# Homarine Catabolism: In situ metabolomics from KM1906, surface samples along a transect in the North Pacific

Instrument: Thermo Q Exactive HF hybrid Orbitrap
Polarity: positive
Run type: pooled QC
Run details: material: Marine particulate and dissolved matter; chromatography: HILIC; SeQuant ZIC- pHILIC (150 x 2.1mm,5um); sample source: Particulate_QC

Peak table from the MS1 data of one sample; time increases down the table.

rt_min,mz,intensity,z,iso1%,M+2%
11.22,85.077,5.0e4,-,-,-
11.22,323.056,4.8e4,-,-,-
11.22,216.096,4.7e4,-,-,-
11.23,271.008,1.0e5,-,-,-
11.23,138.028,8.9e4,-,-,-
11.23,498.951,8.0e4,-,-,-
11.23,239.985,8.0e4,-,-,-
11.23,223.987,7.1e4,-,-,-
11.23,98.995,6.6e4,-,-,-
11.23,197.995,5.9e4,-,-,-
11.23,223.064,5.9e4,-,-,-
11.23,396.126,5.4e4,-,-,-
11.23,308.991,5.4e4,-,-,-
11.23,336.123,4.7e4,-,-,-
11.23,370.991,4.0e4,-,-,-
11.23,261.006,3.7e4,-,-,-
11.23,242.996,3.2e4,-,-,-
11.25,157.029,1.6e5,-,-,-
11.25,196.057,7.4e4,-,-,-
11.25,542.941,7.0e4,-,-,-
11.25,233.981,6.8e4,-,-,-
11.25,496.918,5.4e4,-,-,-
11.25,87.056,4.3e4,-,-,-
11.25,184.181,3.0e4,-,-,-
11.26,137.063,2.4e5,-,-,-
11.26,81.045,9.6e4,-,-,-
11.26,102.128,7.8e4,-,-,-
11.26,439.995,6.1e4,-,-,-
11.26,229.073,4.4e4,-,-,-
11.26,180.052,3.6e4,-,-,-
11.26,267.977,3.2e4,-,-,-
11.28,195.069,1.6e5,-,-,-
11.28,157.980,1.0e5,-,-,-
11.28,234.134,5.3e4,-,-,-
11.28,243.036,4.9e4,-,-,-
11.29,222.058,3.5e4,-,-,-
11.31,95.050,8.8e4,-,-,-
11.31,394.007,5.0e4,-,-,-
11.31,244.166,2.9e4,-,-,-
11.34,99.532,3.7e4,-,-,-
11.34,271.275,3.4e4,-,-,-
11.35,218.139,3.3e4,-,-,-
11.35,250.052,3.2e4,-,-,-
11.37,319.114,1.6e5,-,-,-
11.37,88.040,1.0e5,-,-,-
11.37,141.074,7.6e4,-,-,-
11.37,169.046,6.9e4,-,-,-
11.37,186.028,4.6e4,-,-,-
11.37,290.269,4.1e4,-,-,-
11.37,172.152,3.1e4,-,-,-
11.37,245.008,2.9e4,-,-,-
11.39,213.052,2.0e5,-,-,-
11.39,132.102,1.3e5,-,-,-
11.39,279.059,9.4e4,-,-,-
11.39,338.067,8.6e4,-,-,-
11.39,261.144,3.3e4,-,-,-
11.39,166.050,3.0e4,-,-,-
11.40,277.199,9.5e4,-,-,-
11.40,162.076,4.7e4,-,-,-
11.40,217.067,4.7e4,-,-,-
11.40,379.045,3.8e4,-,-,-
11.42,98.985,1.1e5,-,-,-
11.42,278.995,6.4e4,-,-,-
11.42,198.053,5.6e4,-,-,-
11.42,217.130,4.0e4,-,-,-
11.43,192.069,1.9e5,-,-,-
11.43,292.014,1.3e5,-,-,-
11.43,288.084,5.8e4,-,-,-
11.43,125.107,3.1e4,-,-,-
11.45,238.033,1.0e5,-,-,-
11.45,138.055,8.0e4,-,-,-
11.45,424.264,5.6e4,-,-,-
11.45,105.034,4.0e4,-,-,-
11.45,175.108,3.1e4,-,-,-
11.45,66.035,3.0e4,-,-,-
11.46,137.063,1.3e5,-,-,-
11.46,184.181,3.3e4,-,-,-
11.48,355.934,4.8e4,-,-,-
11.48,272.970,4.3e4,-,-,-
11.49,238.045,5.0e4,-,-,-
11.49,190.050,3.5e4,-,-,-
11.49,360.181,3.1e4,-,-,-
11.51,112.076,3.0e4,-,-,-
11.52,86.061,2.3e5,-,-,-
11.52,230.248,3.3e4,-,-,-
11.54,341.104,1.8e5,-,-,-
11.54,416.052,7.0e4,-,-,-
11.54,130.086,3.5e4,-,-,-
11.54,229.199,3.0e4,-,-,-
11.55,340.036,9.5e4,-,-,-
11.55,72.045,8.9e4,-,-,-
11.55,491.224,7.9e4,-,-,-
11.55,220.133,4.5e4,-,-,-
11.57,210.097,1.9e5,-,-,-
11.57,353.936,9.2e4,-,-,-
11.57,95.050,9.0e4,-,-,-
11.57,297.049,8.1e4,-,-,-
11.57,347.204,3.9e4,-,-,-
11.57,396.971,3.1e4,-,-,-
11.57,170.154,2.9e4,-,-,-
11.58,239.139,2.1e5,-,-,-
11.58,225.043,6.9e4,-,-,-
11.58,166.098,6.8e4,-,-,-
11.58,190.071,6.6e4,-,-,-
11.58,261.056,5.2e4,-,-,-
11.58,310.176,4.5e4,-,-,-
11.58,248.170,3.5e4,-,-,-
11.58,101.108,3.2e4,-,-,-
11.60,348.070,1.1e5,-,-,-
11.60,238.052,8.8e4,-,-,-
11.60,184.170,8.4e4,-,-,-
11.60,286.151,5.8e4,-,-,-
11.60,202.071,5.0e4,-,-,-
11.60,95.086,4.8e4,-,-,-
11.60,221.088,4.6e4,-,-,-
11.60,142.007,3.4e4,-,-,-
11.60,171.138,3.2e4,-,-,-
11.60,117.114,3.2e4,-,-,-
11.60,157.046,3.1e4,-,-,-
11.62,269.035,2.1e5,-,-,-
11.62,111.069,8.9e4,-,-,-
11.62,354.060,8.0e4,-,-,-
11.62,184.083,5.1e4,-,-,-
11.62,215.089,4.1e4,-,-,-
11.62,564.130,3.8e4,-,-,-
11.63,366.109,9.6e4,-,-,-
11.63,365.093,8.4e4,-,-,-
11.63,355.164,7.1e4,-,-,-
11.63,225.207,6.4e4,-,-,-
11.63,169.080,6.3e4,-,-,-
11.63,83.018,4.0e4,-,-,-
11.63,396.395,3.2e4,-,-,-
11.65,337.153,1.7e5,-,-,-
11.65,379.150,5.6e4,-,-,-
11.65,388.181,4.9e4,-,-,-
11.65,105.045,4.5e4,-,-,-
11.65,418.159,4.3e4,-,-,-
11.65,157.061,4.0e4,-,-,-
11.65,166.086,3.7e4,-,-,-
11.66,371.187,2.4e5,-,-,-
11.66,69.034,8.3e4,-,-,-
11.66,301.132,5.7e4,-,-,-
11.66,354.050,5.4e4,-,-,-
11.66,186.107,5.1e4,-,-,-
11.66,374.195,4.7e4,-,-,-
11.66,343.296,4.6e4,-,-,-
11.66,204.118,3.6e4,-,-,-
11.66,181.048,3.2e4,-,-,-
11.66,128.071,3.1e4,-,-,-
11.68,151.070,1.4e5,-,-,-
11.68,133.059,1.2e5,-,-,-
11.68,130.159,1.1e5,-,-,-
11.68,102.046,9.8e4,-,-,-
11.68,141.114,5.3e4,-,-,-
11.68,98.097,5.0e4,-,-,-
11.68,376.130,4.4e4,-,-,-
11.68,308.116,3.3e4,-,-,-
11.68,73.048,3.1e4,-,-,-
11.69,89.042,9.9e4,-,-,-
11.69,253.077,5.7e4,-,-,-
11.69,145.050,5.5e4,-,-,-
11.69,161.096,4.9e4,-,-,-
11.69,270.118,3.3e4,-,-,-
11.69,68.050,3.2e4,-,-,-
11.71,393.120,7.4e4,-,-,-
11.71,156.138,6.9e4,-,-,-
11.71,227.254,5.5e4,-,-,-
11.71,524.187,4.8e4,-,-,-
11.71,142.123,3.3e4,-,-,-
11.71,381.080,3.3e4,-,-,-
11.72,400.222,1.2e5,-,-,-
11.72,325.113,6.6e4,-,-,-
11.72,349.124,6.1e4,-,-,-
11.72,266.106,4.6e4,-,-,-
11.72,502.217,3.9e4,-,-,-
11.72,112.076,3.8e4,-,-,-
11.72,275.091,3.2e4,-,-,-
11.72,171.138,3.0e4,-,-,-
11.74,338.182,1.3e5,-,-,-
11.74,125.071,1.3e5,-,-,-
11.74,165.114,7.0e4,-,-,-
11.74,85.029,5.4e4,-,-,-
11.74,127.039,4.0e4,-,-,-
11.74,304.161,4.0e4,-,-,-
11.75,263.106,1.5e5,-,-,-
11.75,336.326,4.3e4,-,-,-
11.75,131.034,3.5e4,-,-,-
11.75,97.029,3.4e4,-,-,-
11.75,101.060,3.1e4,-,-,-
11.77,168.044,2.0e5,-,-,-
11.77,227.034,1.3e5,-,-,-
11.77,272.172,5.6e4,-,-,-
11.77,118.123,4.9e4,-,-,-
11.77,226.038,3.8e4,-,-,-
11.77,285.119,3.6e4,-,-,-
11.77,146.118,3.1e4,-,-,-
11.77,95.019,3.0e4,-,-,-
11.77,198.185,3.0e4,-,-,-
11.78,111.092,2.1e5,-,-,-
11.78,324.077,8.7e4,-,-,-
11.78,341.051,7.9e4,-,-,-
11.78,339.265,7.7e4,-,-,-
11.78,291.029,6.0e4,-,-,-
11.78,383.068,5.5e4,-,-,-
11.78,488.092,5.3e4,-,-,-
11.78,127.073,5.0e4,-,-,-
11.78,188.067,4.6e4,-,-,-
11.78,111.056,4.3e4,-,-,-
11.78,238.988,3.3e4,-,-,-
11.78,143.154,3.0e4,-,-,-
11.80,227.257,5.6e4,-,-,-
11.80,206.078,4.8e4,-,-,-
11.80,181.011,4.3e4,-,-,-
11.80,190.050,3.4e4,-,-,-
11.80,137.056,3.3e4,-,-,-
11.80,184.181,3.0e4,-,-,-
11.81,229.067,1.5e5,-,-,-
11.81,292.063,1.3e5,1,33,-
11.81,233.039,1.2e5,-,-,-
11.81,171.077,1.1e5,-,-,-
11.81,245.601,6.7e4,-,-,-
11.81,308.041,6.1e4,-,-,-
11.81,528.036,5.5e4,-,-,-
11.81,384.062,4.5e4,-,-,-
11.81,238.135,4.2e4,-,-,-
11.81,161.129,3.5e4,-,-,-
11.81,327.038,3.5e4,-,-,-
11.83,106.087,9.3e4,-,-,-
11.83,274.069,8.8e4,-,-,-
11.83,317.083,8.2e4,-,-,-
11.83,254.081,6.3e4,-,-,-
11.83,319.070,5.9e4,-,-,-
11.83,284.197,5.6e4,-,-,-
11.83,176.140,3.0e4,-,-,-
11.84,219.098,9.9e4,-,-,-
11.84,165.051,8.8e4,-,-,-
11.84,357.027,5.3e4,-,-,-
11.84,105.034,4.1e4,-,-,-
11.84,268.061,4.1e4,-,-,-
11.84,234.072,3.1e4,-,-,-
11.86,382.065,2.1e5,-,-,-
11.86,194.085,1.5e5,-,-,-
11.86,137.063,1.1e5,-,-,-
11.86,158.154,1.0e5,-,-,-
11.86,398.042,9.3e4,-,-,-
11.86,383.400,4.6e4,-,-,-
11.86,294.060,4.6e4,-,-,-
11.86,122.097,4.1e4,-,-,-
11.86,99.532,3.9e4,-,-,-
11.86,160.181,3.9e4,-,-,-
11.86,350.054,3.5e4,-,-,-
11.86,155.082,3.2e4,-,-,-
11.87,218.150,2.4e5,-,-,-
11.87,341.039,2.0e5,1,21,-
11.87,338.092,7.6e4,-,-,-
11.87,113.071,4.1e4,-,-,-
11.87,363.021,3.9e4,-,-,-
11.87,271.275,3.5e4,-,-,-
11.89,222.079,4.4e4,-,-,-
11.89,527.159,4.1e4,-,-,-
11.90,177.107,3.7e4,-,-,-
11.90,89.080,3.0e4,-,-,-
11.92,98.061,4.5e4,-,-,-
11.93,361.183,1.1e5,-,-,-
11.93,171.138,3.3e4,-,-,-
11.93,140.144,3.0e4,-,-,-
11.95,144.066,7.2e4,-,-,-
11.95,89.108,6.3e4,-,-,-
11.95,109.102,3.2e4,-,-,-
11.95,159.065,3.2e4,-,-,-
11.95,245.008,3.0e4,-,-,-
11.96,91.030,6.0e4,-,-,-
11.96,143.154,3.4e4,-,-,-
11.98,230.248,4.0e4,-,-,-
11.99,162.076,2.1e5,-,-,-
11.99,60.058,1.3e5,-,-,-
12.01,116.071,6.1e4,-,-,-
12.01,236.073,3.2e4,-,-,-
12.01,101.028,3.0e4,-,-,-
12.04,164.128,3.8e4,-,-,-
12.05,276.167,8.8e4,-,-,-
12.05,109.076,3.1e4,-,-,-
12.05,172.116,3.0e4,-,-,-
12.07,308.991,3.3e4,-,-,-
12.07,411.989,3.2e4,-,-,-
12.07,233.124,2.9e4,-,-,-
12.08,248.161,8.3e4,-,-,-
12.10,312.041,8.8e4,-,-,-
12.10,125.020,7.4e4,-,-,-
12.10,261.108,3.4e4,-,-,-
12.11,63.064,3.8e4,-,-,-
12.11,275.053,3.7e4,-,-,-
12.11,438.998,3.1e4,-,-,-
12.11,101.028,2.9e4,-,-,-
12.13,87.092,8.8e4,-,-,-
12.13,111.069,4.1e4,-,-,-
12.14,197.041,7.2e4,-,-,-
12.16,448.166,6.8e4,-,-,-
12.16,114.111,3.8e4,-,-,-
12.16,143.154,3.4e4,-,-,-
12.17,181.011,4.6e4,-,-,-
12.17,144.138,3.6e4,-,-,-
12.17,198.185,3.1e4,-,-,-
12.19,60.058,1.5e5,-,-,-
12.19,142.048,3.9e4,-,-,-
12.19,230.140,3.8e4,-,-,-
12.19,199.169,3.6e4,-,-,-
12.19,246.080,3.1e4,-,-,-
12.19,125.091,3.0e4,-,-,-
12.20,522.203,1.6e5,1,29,-
12.20,73.532,1.2e5,-,-,-
12.20,265.080,5.2e4,-,-,-
12.20,99.980,3.1e4,-,-,-
12.22,95.050,9.9e4,-,-,-
12.22,264.090,9.6e4,-,-,-
12.22,88.040,6.2e4,-,-,-
12.22,141.014,3.1e4,-,-,-
12.23,182.024,1.1e5,-,-,-
12.23,276.119,5.9e4,-,-,-
12.23,183.035,4.0e4,-,-,-
12.23,164.136,3.3e4,-,-,-
12.25,238.067,5.3e4,-,-,-
12.25,685.260,5.0e4,-,-,-
12.25,80.980,3.2e4,-,-,-
12.25,179.054,3.0e4,-,-,-
12.25,542.941,2.9e4,-,-,-
12.26,249.091,4.4e4,-,-,-
12.26,106.038,3.3e4,-,-,-
12.28,259.148,1.5e5,-,-,-
12.28,399.145,6.8e4,-,-,-
12.28,336.123,5.9e4,-,-,-
12.28,111.069,3.1e4,-,-,-
12.28,140.067,3.1e4,-,-,-
12.29,275.135,7.9e4,-,-,-
12.29,124.004,6.6e4,-,-,-
12.29,140.997,6.5e4,-,-,-
12.29,180.073,4.1e4,-,-,-
12.29,176.067,3.9e4,-,-,-
12.29,439.995,3.8e4,-,-,-
12.29,178.123,3.2e4,-,-,-
12.29,101.028,3.0e4,-,-,-
12.31,207.073,5.8e4,-,-,-
12.31,150.027,4.8e4,-,-,-
12.31,89.072,4.7e4,-,-,-
12.31,156.593,3.5e4,-,-,-
12.32,167.047,1.2e5,-,-,-
12.32,149.060,7.6e4,-,-,-
12.32,247.129,6.0e4,-,-,-
12.32,199.181,4.3e4,-,-,-
12.32,392.288,3.8e4,-,-,-
12.32,233.124,3.2e4,-,-,-
12.34,308.064,5.0e4,-,-,-
12.35,142.123,4.0e4,-,-,-
12.37,224.037,6.1e4,-,-,-
12.37,83.039,3.2e4,-,-,-
12.39,73.532,1.2e5,-,-,-
12.39,204.066,4.8e4,-,-,-
12.39,227.259,4.6e4,-,-,-
12.39,223.056,4.4e4,-,-,-
12.39,396.037,3.2e4,-,-,-
12.40,229.079,3.3e4,-,-,-
12.42,186.055,7.3e4,-,-,-
12.42,262.050,4.3e4,-,-,-
12.43,352.981,4.0e4,-,-,-
12.43,318.060,3.8e4,-,-,-
12.43,202.033,3.1e4,-,-,-
12.45,267.062,6.3e4,-,-,-
12.45,91.543,5.8e4,-,-,-
12.45,67.042,4.1e4,-,-,-
12.45,144.138,3.5e4,-,-,-
12.46,377.146,1.9e5,-,-,-
12.46,227.082,1.6e5,-,-,-
12.46,95.050,1.2e5,-,-,-
12.46,142.002,1.0e5,-,-,-
12.46,337.153,5.0e4,-,-,-
12.46,420.157,4.8e4,-,-,-
12.46,377.134,4.7e4,-,-,-
12.46,99.532,4.6e4,-,-,-
12.46,183.036,4.3e4,-,-,-
12.46,226.047,4.3e4,-,-,-
12.46,142.048,4.2e4,-,-,-
12.46,343.154,4.1e4,-,-,-
12.46,160.023,4.0e4,-,-,-
12.46,564.131,3.1e4,-,-,-
12.48,371.187,2.1e5,-,-,-
12.49,60.058,1.5e5,-,-,-
12.49,112.051,1.1e5,-,-,-
12.49,313.144,8.4e4,-,-,-
12.49,608.089,5.1e4,-,-,-
12.49,208.127,3.9e4,-,-,-
12.49,101.028,3.3e4,-,-,-
12.49,260.053,3.2e4,-,-,-
12.51,417.126,4.4e4,-,-,-
12.51,374.195,4.0e4,-,-,-
12.51,141.139,3.0e4,-,-,-
12.51,142.007,3.0e4,-,-,-
12.51,284.197,2.9e4,-,-,-
12.52,395.144,5.9e4,-,-,-
12.52,434.138,5.2e4,-,-,-
12.52,120.973,4.3e4,-,-,-
